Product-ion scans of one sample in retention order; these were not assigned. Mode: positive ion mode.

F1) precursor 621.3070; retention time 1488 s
[509.2894 0.049]
[565.2836 1.000]
[566.2645 0.190]
[603.5083 0.060]
[612.2851 0.091]
[613.0394 0.038]

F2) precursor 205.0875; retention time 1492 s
[109.0849 0.132]
[135.0892 0.909]
[147.1226 0.035]
[149.0455 1.000]
[187.1787 0.253]

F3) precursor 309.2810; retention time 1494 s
[95.1227 0.053]
[97.1072 0.051]
[109.1315 0.067]
[111.1418 0.054]
[123.1264 0.077]
[137.1252 0.090]
[151.1715 0.089]
[155.1303 0.035]
[165.1597 0.204]
[179.1695 0.124]
[183.1461 0.103]
[193.1993 0.081]
[197.1178 0.075]
[207.2248 0.107]
[211.1289 0.087]
[221.1088 0.060]
[225.2065 0.106]
[239.2268 0.067]
[253.2238 0.066]
[263.2825 0.141]
[273.2447 0.149]
[291.3026 1.000]

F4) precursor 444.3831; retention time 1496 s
[123.1419 0.068]
[149.0894 0.070]
[188.1813 0.126]
[206.1260 0.067]
[223.1667 0.062]
[318.2498 0.165]
[321.3817 0.073]
[381.3410 0.137]
[384.3989 0.093]
[387.2771 0.098]
[388.2370 0.633]
[389.2651 0.059]
[398.3547 0.080]
[399.3131 0.104]
[409.4148 0.220]
[415.1783 0.079]
[416.3315 0.067]
[425.7516 0.136]
[426.3817 1.000]
[427.2851 0.656]
[435.7821 0.087]
[444.3778 0.721]

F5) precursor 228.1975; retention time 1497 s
[97.1279 0.039]
[175.1643 0.387]
[193.1847 0.893]
[210.2213 0.170]
[211.1552 1.000]

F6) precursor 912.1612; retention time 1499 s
[227.1653 0.030]
[339.9678 0.128]
[538.1259 1.000]
[556.1046 0.267]
[651.5675 0.040]
[895.0366 0.084]

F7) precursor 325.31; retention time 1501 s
[95.0849 0.303]
[97.1005 0.219]
[99.0798 0.072]
[107.0849 0.089]
[109.1006 0.369]
[111.1162 0.177]
[121.1007 0.132]
[123.1164 0.338]
[125.1321 0.067]
[129.0905 0.069]
[135.0801 0.076]
[135.1165 0.133]
[137.1319 0.193]
[139.1114 0.082]
[149.1319 0.151]
[151.1474 0.131]
[163.1476 0.125]
[165.1631 0.093]
[177.1628 0.070]
[289.2880 0.074]
[307.2975 0.117]
[325.3074 1.000]

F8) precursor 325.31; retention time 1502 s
[97.1224 0.038]
[99.0896 0.036]
[109.1071 0.066]
[111.1420 0.050]
[123.1051 0.109]
[125.1013 0.042]
[137.1373 0.084]
[149.1575 0.039]
[151.1934 0.041]
[179.1346 0.048]
[181.2098 0.042]
[191.2434 0.052]
[193.1994 0.038]
[205.2327 0.045]
[269.2234 0.034]
[283.3007 0.083]
[289.3129 0.249]
[307.3246 1.000]
[308.3463 0.052]

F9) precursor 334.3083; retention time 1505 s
[95.0850 0.142]
[109.1007 0.144]
[123.1164 0.111]
[124.1118 0.068]
[127.1114 0.147]
[138.1274 0.059]
[141.1270 0.156]
[155.1426 0.094]
[166.1585 0.257]
[169.1581 0.085]
[180.1742 0.363]
[194.1534 0.088]
[194.1899 0.064]
[204.1741 0.056]
[208.1690 0.110]
[212.1641 0.059]
[222.1846 0.056]
[226.1799 0.061]
[236.2005 0.079]
[306.3147 0.136]
[316.2987 0.153]
[334.3092 1.000]

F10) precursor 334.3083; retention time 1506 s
[81.0964 0.052]
[123.1273 0.046]
[127.0970 0.078]
[141.0881 0.130]
[166.1354 0.069]
[168.1680 0.063]
[180.2109 0.174]
[192.1893 0.038]
[194.1631 0.252]
[204.1661 0.051]
[206.2650 0.032]
[208.1940 0.354]
[218.1801 0.058]
[222.2028 0.042]
[232.2067 0.057]
[234.2641 0.053]
[236.2467 0.037]
[246.2563 0.055]
[260.2455 0.041]
[316.2957 1.000]
[317.2581 0.043]

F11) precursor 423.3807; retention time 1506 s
[95.0849 0.210]
[97.1006 0.154]
[109.1007 0.528]
[111.0799 0.120]
[111.1163 0.182]
[121.1007 0.107]
[123.1164 0.375]
[125.1320 0.075]
[135.1164 0.065]
[137.0957 0.079]
[137.1320 0.228]
[139.1113 0.102]
[149.1320 0.130]
[151.1476 0.352]
[163.1476 0.158]
[165.1632 0.095]
[177.1632 0.098]
[191.1788 0.127]
[193.1946 0.067]
[205.1947 0.090]
[387.3609 0.197]
[405.3711 1.000]

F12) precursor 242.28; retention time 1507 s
[56.9734 0.507]
[109.1488 0.096]
[124.1270 0.059]
[128.1160 0.030]
[129.1422 0.030]
[161.1791 0.032]
[169.0725 0.080]
[186.2069 0.048]
[189.2379 0.191]
[198.8419 0.040]
[200.2040 0.113]
[206.2070 0.296]
[214.1064 0.089]
[224.2207 1.000]
[225.2086 0.985]
[227.2723 0.037]

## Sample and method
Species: Homo sapiens
Mass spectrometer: LTQ Orbitrap Velos
Sample: extract: MPLEx chloroform phase (lipids); time: 12 h; material: primary human microvascular endothelial cells; treatment: mock infection; method: lipidomics, positive mode, HSS T3 column, LTQ Orbitrap Velos
Dataset: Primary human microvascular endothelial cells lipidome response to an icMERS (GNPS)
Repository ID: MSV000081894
